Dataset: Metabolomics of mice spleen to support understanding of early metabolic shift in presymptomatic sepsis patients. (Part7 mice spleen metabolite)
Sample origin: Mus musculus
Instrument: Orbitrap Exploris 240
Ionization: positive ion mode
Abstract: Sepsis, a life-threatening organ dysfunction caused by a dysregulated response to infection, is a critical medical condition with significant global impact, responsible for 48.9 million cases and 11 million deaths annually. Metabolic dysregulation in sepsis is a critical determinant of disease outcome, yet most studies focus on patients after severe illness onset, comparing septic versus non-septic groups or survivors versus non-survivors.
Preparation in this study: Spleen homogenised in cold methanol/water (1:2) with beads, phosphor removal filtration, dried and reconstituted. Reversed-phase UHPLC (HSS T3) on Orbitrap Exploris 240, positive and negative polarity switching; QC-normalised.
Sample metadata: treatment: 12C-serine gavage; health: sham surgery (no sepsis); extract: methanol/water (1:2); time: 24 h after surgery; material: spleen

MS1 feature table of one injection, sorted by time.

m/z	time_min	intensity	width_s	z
327.216	8.22	2.1e5	3	-
356.186	8.22	1.9e5	6	-
358.222	8.22	1.7e5	3	-
230.248	8.23	4.5e5	4	-
217.162	8.23	1.9e5	8	-
177.055	8.24	7.7e5	3	-
163.039	8.24	4.7e5	4	-
251.128	8.24	4.5e5	3	-
129.127	8.24	2.9e5	3	-
217.143	8.24	2.7e5	6	-
239.162	8.25	9.1e5	4	-
111.117	8.25	8.6e5	5	-
623.889	8.25	7.2e5	3	-
263.081	8.25	5.7e5	3	-
69.070	8.26	1.3e6	48	-
304.300	8.26	6.5e5	3	-
229.143	8.26	5.6e5	3	-
580.365	8.26	3.3e5	3	-
342.170	8.26	2.4e5	3	-
297.082	8.27	1.7e6	3	-
513.322	8.27	1.6e6	3	2
469.296	8.27	1.1e6	3	-
491.811	8.27	7.7e5	3	-
447.283	8.27	6.8e5	3	2
315.093	8.27	6.4e5	3	-
337.075	8.27	6.2e5	3	-
432.885	8.27	5.0e5	3	-
224.062	8.27	4.6e5	3	-
299.062	8.27	4.4e5	3	-
430.888	8.27	4.4e5	3	-
332.120	8.27	4.1e5	3	-
298.082	8.27	3.9e5	3	-
225.060	8.27	3.4e5	3	-
428.891	8.27	2.9e5	3	-
452.870	8.27	2.9e5	3	-
454.867	8.27	2.1e5	3	-
343.209	8.27	2.1e5	3	-
243.195	8.27	2.0e5	7	-
288.290	8.28	1.5e6	3	1
268.227	8.28	6.6e5	5	-
832.506	8.28	5.0e5	3	-
425.270	8.28	4.5e5	3	-
290.209	8.28	2.4e5	5	-
700.427	8.29	5.2e5	3	-
656.401	8.29	4.7e5	3	-
612.374	8.29	3.3e5	4	-
304.191	8.29	1.6e5	3	-
667.414	8.32	8.2e5	4	2
325.201	8.32	6.0e5	3	-
689.427	8.32	4.8e5	4	2
185.154	8.32	4.3e5	3	-
337.271	8.32	3.7e5	11	-
167.143	8.32	3.4e5	3	-
711.440	8.32	2.7e5	3	2
267.157	8.32	2.3e5	5	-
623.388	8.33	1.8e6	4	2
645.401	8.33	1.2e6	4	2
279.195	8.33	2.3e5	3	-
149.132	8.33	2.2e5	4	-
209.190	8.34	7.9e5	4	-
191.179	8.34	7.9e5	4	-
249.183	8.34	7.4e5	4	-
135.117	8.34	3.4e5	4	-
153.127	8.34	3.2e5	4	-
237.185	8.34	2.6e5	7	-
348.217	8.34	1.9e5	3	-
97.076	8.35	1.2e6	365	-
310.201	8.35	7.9e5	3	-
315.157	8.35	3.2e5	3	-
294.206	8.36	1.1e6	3	-
832.505	8.36	1.1e6	3	1
876.532	8.36	7.5e5	3	1
221.117	8.36	5.1e5	5	-
920.558	8.36	4.1e5	4	1
272.258	8.36	3.8e5	4	-
288.253	8.36	3.1e5	5	-
964.584	8.36	2.8e5	3	-
307.248	8.36	2.5e5	5	-
460.781	8.36	2.5e5	5	-
416.756	8.36	2.2e5	3	-
183.174	8.36	1.8e5	12	-
115.038	8.36	1.8e5	23	-
788.479	8.37	1.7e6	3	1
231.159	8.37	1.5e6	3	-
425.270	8.37	1.4e6	3	2
175.096	8.37	7.8e5	3	-
403.256	8.37	5.9e5	4	2
101.023	8.37	4.6e5	3	-
119.034	8.37	3.8e5	3	-
269.173	8.37	2.9e5	5	-
698.264	8.37	2.5e5	59	-
392.243	8.37	2.3e5	3	-
394.743	8.37	2.3e5	3	-
157.086	8.37	2.0e5	4	-
612.374	8.38	1.5e6	3	1
568.348	8.38	1.2e6	3	1
524.322	8.38	9.1e5	3	1
436.269	8.38	3.9e5	3	-
358.222	8.38	1.7e5	3	-
480.296	8.39	6.2e5	3	1
367.257	8.40	4.5e5	3	-
330.227	8.43	3.5e5	3	-
86.060	8.43	2.8e5	4	-
296.222	8.43	2.1e5	3	-
216.196	8.43	1.7e5	3	-
239.164	8.44	1.6e6	3	1
183.102	8.44	4.9e5	5	-
256.191	8.44	3.9e5	3	-
165.091	8.44	2.4e5	5	-
205.159	8.44	1.8e5	3	-
310.201	8.45	8.7e5	3	1
368.301	8.45	3.9e5	3	-
265.180	8.45	2.3e5	4	-
315.157	8.45	1.9e5	3	-
301.249	8.46	6.8e5	3	-
289.194	8.46	2.6e5	3	-
291.196	8.47	1.0e6	3	1
165.055	8.47	4.2e5	3	-
253.143	8.47	3.5e5	4	-
331.188	8.48	8.1e5	4	1
197.081	8.48	2.4e5	3	-
307.248	8.48	2.4e5	3	-
365.278	8.49	7.1e5	3	-
240.232	8.49	3.0e5	3	-
186.185	8.50	2.8e5	4	-
203.107	8.51	1.8e6	3	1
221.117	8.51	1.3e6	4	1
280.248	8.51	7.6e5	4	-
238.144	8.51	6.5e5	3	-
263.222	8.51	5.6e5	4	-
294.206	8.51	4.0e5	4	-
315.135	8.51	3.9e5	3	-
320.243	8.53	3.9e5	6	-
230.211	8.54	4.0e5	4	-
367.246	8.54	1.6e5	5	-
253.215	8.55	1.8e5	10	-
382.296	8.56	1.6e5	3	-
241.216	8.60	1.9e5	21	-
235.169	8.61	1.2e6	3	1
256.300	8.61	8.0e5	4	1
247.167	8.64	2.0e5	4	-
337.246	8.65	2.0e5	5	-
129.055	8.66	6.5e5	3	-
189.112	8.66	6.2e5	3	-
267.157	8.67	7.3e5	3	-
87.044	8.67	6.1e5	3	-
101.060	8.67	3.1e5	5	-
316.321	8.67	1.7e5	4	-
297.243	8.69	4.7e5	4	-
337.235	8.69	4.6e5	3	-
332.280	8.69	4.6e5	4	-
382.295	8.69	4.5e5	3	-
279.232	8.69	4.1e5	4	-
315.253	8.69	3.4e5	4	-
315.264	8.70	7.9e5	6	1
181.159	8.70	1.6e5	7	-
219.174	8.72	2.8e5	11	-
186.185	8.74	2.5e5	3	-
212.201	8.76	4.8e5	4	-
279.204	8.76	3.7e5	4	-
163.075	8.76	3.1e5	5	-
98.984	8.76	3.0e5	3	-
211.109	8.76	2.6e5	3	-
193.122	8.76	1.9e5	7	-
177.127	8.77	3.0e5	5	-
269.211	8.79	1.7e5	7	-
451.276	8.80	8.1e5	3	1
444.362	8.80	8.1e5	3	1
503.290	8.80	2.7e5	3	-
513.244	8.80	2.7e5	3	-
613.169	8.80	2.2e5	3	-
457.358	8.80	2.2e5	3	-
315.301	8.81	1.7e6	4	1
213.149	8.81	1.1e6	4	1
429.340	8.81	1.0e6	3	-
540.269	8.81	6.8e5	3	1
467.239	8.81	6.4e5	3	1
376.293	8.81	5.2e5	3	-
203.086	8.81	3.9e5	7	-
581.232	8.81	2.8e5	3	-
474.354	8.81	2.5e5	3	-
412.336	8.81	2.2e5	3	-
203.081	8.81	1.8e5	6	-
413.320	8.81	1.7e5	3	-
310.310	8.82	1.3e6	13	1
783.553	8.82	6.7e5	3	-
316.321	8.82	6.2e5	3	-
267.172	8.82	5.9e5	4	-
271.238	8.82	2.3e5	5	-
257.211	8.83	1.1e6	5	1
366.285	8.83	7.8e5	3	-
349.258	8.83	6.4e5	4	-
87.084	8.83	2.0e5	30	-
392.284	8.83	1.9e5	7	-
375.255	8.83	1.7e5	3	-
387.214	8.84	7.4e5	4	-
380.301	8.84	3.5e5	3	-
310.201	8.84	3.2e5	4	-
239.070	8.84	3.0e5	3	-
397.237	8.84	2.8e5	3	-
335.125	8.86	1.5e6	4	1
344.186	8.86	3.5e5	3	-
351.099	8.86	3.3e5	3	-
163.039	8.87	1.7e6	5	-
265.216	8.87	5.5e5	3	-
248.258	8.87	4.0e5	3	-
332.292	8.87	3.2e5	9	-
328.215	8.87	1.6e5	3	-
266.209	8.88	1.2e6	3	1
195.102	8.88	5.2e5	3	-
223.097	8.88	3.3e5	3	-
177.091	8.88	2.2e5	4	-
269.248	8.89	5.8e5	5	-
309.119	8.90	2.9e5	3	-
698.263	8.90	2.6e5	14	1
445.275	8.91	2.0e5	3	-
115.039	8.91	1.6e5	14	-
383.204	8.92	9.6e5	4	1
129.055	8.92	6.4e5	3	-
203.128	8.92	4.6e5	4	-
281.173	8.92	4.0e5	3	-
378.249	8.92	2.8e5	4	-
111.044	8.92	2.4e5	4	-
143.070	8.92	2.2e5	4	-
374.327	8.92	1.7e5	3	-
297.082	8.93	1.8e6	3	-
222.183	8.93	1.4e6	3	1
223.064	8.93	8.0e5	3	-
167.055	8.93	4.7e5	3	-
371.101	8.93	4.6e5	3	-
298.082	8.93	3.7e5	3	-
299.062	8.93	2.4e5	3	-
411.094	8.93	2.4e5	3	-
299.079	8.93	2.1e5	3	-
149.045	8.93	1.9e5	3	-
87.077	8.97	2.3e5	32	-
181.050	8.98	4.8e5	4	-
233.211	8.98	4.4e5	4	-
317.115	8.98	4.2e5	4	-
359.291	8.98	2.8e5	5	-
579.293	8.98	2.2e5	3	-
330.210	8.98	2.0e5	7	-
207.174	8.99	1.9e5	12	-
129.055	9.00	3.8e5	3	-
217.143	9.00	3.2e5	10	-
332.331	9.00	2.6e5	3	-
659.481	9.00	2.1e5	20	-
277.237	9.01	3.3e5	3	-
399.235	9.02	6.6e5	3	1
359.243	9.02	3.0e5	3	-
271.227	9.03	1.3e6	5	1
293.209	9.03	2.0e5	6	-
285.242	9.04	8.2e5	5	1
275.222	9.05	8.0e5	4	-
191.086	9.06	1.7e6	4	1
275.258	9.06	7.2e5	4	-
292.285	9.06	6.7e5	4	-
233.190	9.06	4.8e5	3	-
355.215	9.06	3.7e5	3	-
415.248	9.06	3.4e5	6	-
183.174	9.06	2.3e5	5	-
719.491	9.07	7.7e5	3	1
397.237	9.07	6.3e5	6	1
357.244	9.07	5.8e5	5	-
392.281	9.07	5.5e5	6	-
375.255	9.07	3.1e5	5	-
727.478	9.07	2.2e5	3	-
316.321	9.07	2.2e5	3	-
410.293	9.07	1.9e5	5	-
659.983	9.07	1.7e5	21	-
406.297	9.09	2.7e5	5	-
131.070	9.09	1.9e5	7	-
396.240	9.09	1.8e5	5	-
411.253	9.10	2.1e5	6	-
321.166	9.11	7.2e5	3	-
297.082	9.12	2.6e5	5	-
592.128	9.12	2.6e5	3	-
200.201	9.13	1.3e6	5	1
416.367	9.14	6.9e5	4	1
363.320	9.14	1.6e5	3	-
683.294	9.15	1.6e5	9	-
247.227	9.17	8.1e5	7	1
423.241	9.18	6.0e5	4	1
467.205	9.18	2.8e5	4	-
445.224	9.18	2.6e5	3	-
572.437	9.18	1.7e5	6	-
421.223	9.20	1.1e6	4	1
416.268	9.20	1.1e6	4	1
319.284	9.20	9.0e5	4	1
459.179	9.20	8.0e5	4	1
427.267	9.20	6.1e5	5	1
682.290	9.20	5.6e5	10	-
326.378	9.20	4.1e5	3	-
528.411	9.20	1.8e5	10	-
341.267	9.20	1.7e5	3	-
291.253	9.21	1.1e6	9	1
308.280	9.21	5.8e5	9	1
335.279	9.21	5.5e5	9	1
387.274	9.21	2.6e5	5	-
352.306	9.22	5.6e5	9	1
396.332	9.22	4.3e5	8	1
255.232	9.22	3.8e5	10	-
440.358	9.22	2.9e5	8	-
484.384	9.22	2.2e5	9	-
273.185	9.23	1.5e6	4	1
300.290	9.23	2.1e5	4	-
437.374	9.23	2.0e5	3	-
709.234	9.24	2.4e5	7	-
746.404	9.24	1.9e5	5	-
394.280	9.25	1.3e6	5	1
787.981	9.25	2.3e5	10	-
214.216	9.25	1.9e5	3	-
292.248	9.26	1.4e6	3	-
579.404	9.26	5.3e5	3	-
318.244	9.26	5.2e5	4	-
301.218	9.26	3.8e5	4	-
201.185	9.26	3.4e5	4	-
415.210	9.26	3.3e5	6	-
306.264	9.26	3.2e5	5	-
372.347	9.26	3.0e5	4	-
787.925	9.26	2.7e5	6	-
394.329	9.26	1.9e5	3	-
574.449	9.27	4.3e5	3	-
109.101	9.27	4.2e5	5	-
323.200	9.27	4.0e5	5	-
310.238	9.27	3.9e5	3	-
95.085	9.27	3.8e5	5	-
468.309	9.27	3.6e5	3	-
709.384	9.27	2.9e5	5	-
746.561	9.27	2.9e5	6	-
637.468	9.27	2.8e5	22	2
746.615	9.27	2.5e5	5	-
788.039	9.27	2.5e5	10	-
394.353	9.27	2.3e5	3	-
746.720	9.27	2.1e5	7	-
788.094	9.27	2.0e5	8	-
215.201	9.27	2.0e5	3	-
332.261	9.27	1.9e5	3	-
375.146	9.27	1.9e5	3	-
337.216	9.27	1.7e5	4	-
487.231	9.28	1.2e6	4	1
465.249	9.28	1.1e6	4	1
191.179	9.28	8.7e5	4	1
363.311	9.28	8.0e5	4	-
503.205	9.28	3.8e5	3	-
385.292	9.28	3.4e5	4	-
787.872	9.28	2.8e5	8	-
746.511	9.28	2.2e5	5	-
268.227	9.29	1.2e6	4	1
233.190	9.29	2.8e5	5	-
834.213	9.30	2.0e5	9	-
373.306	9.31	7.2e5	4	1
429.319	9.36	6.0e5	4	-
387.274	9.36	5.3e5	9	1
531.257	9.36	4.8e5	4	-
407.337	9.36	2.2e5	3	-
542.324	9.38	1.8e5	3	-
623.453	9.39	1.6e5	13	2
376.342	9.41	1.6e6	10	-
397.271	9.41	8.0e5	11	-
405.285	9.41	7.7e5	5	1
473.345	9.41	2.0e5	4	-
267.268	9.41	1.8e5	14	-
548.346	9.42	1.8e6	4	1
341.305	9.42	1.4e6	11	1
271.190	9.42	4.8e5	4	-
293.173	9.42	2.6e5	5	-
741.458	9.42	2.3e5	5	2
288.217	9.42	2.2e5	4	-
413.251	9.42	1.8e5	3	-
719.445	9.44	3.5e5	4	2
115.039	9.44	1.7e5	5	-
377.346	9.45	3.8e5	10	-
371.327	9.46	1.2e6	4	1
697.432	9.46	4.1e5	7	2
344.226	9.46	3.9e5	9	-
390.358	9.46	2.4e5	12	-
364.227	9.46	2.4e5	5	-
398.275	9.46	2.0e5	12	-
402.339	9.46	1.7e5	11	-
349.181	9.46	1.6e5	4	-
675.419	9.47	6.4e5	7	2
393.309	9.47	1.9e5	4	-
653.406	9.48	9.7e5	5	2
592.373	9.49	1.2e6	4	1
601.440	9.49	1.8e5	11	2
631.393	9.50	1.3e6	5	2
615.455	9.50	2.7e5	21	2
609.379	9.51	1.6e6	6	2
258.243	9.52	9.7e5	6	1
660.489	9.52	1.9e5	4	-
616.462	9.53	2.8e5	4	-
556.442	9.55	1.4e6	4	1
107.070	9.55	1.1e6	5	-
425.215	9.55	1.0e6	4	1
636.399	9.55	9.6e5	4	1
329.160	9.55	8.6e5	4	1
269.209	9.55	2.6e5	5	-
264.253	9.55	2.5e5	3	-
572.437	9.55	2.4e5	4	-
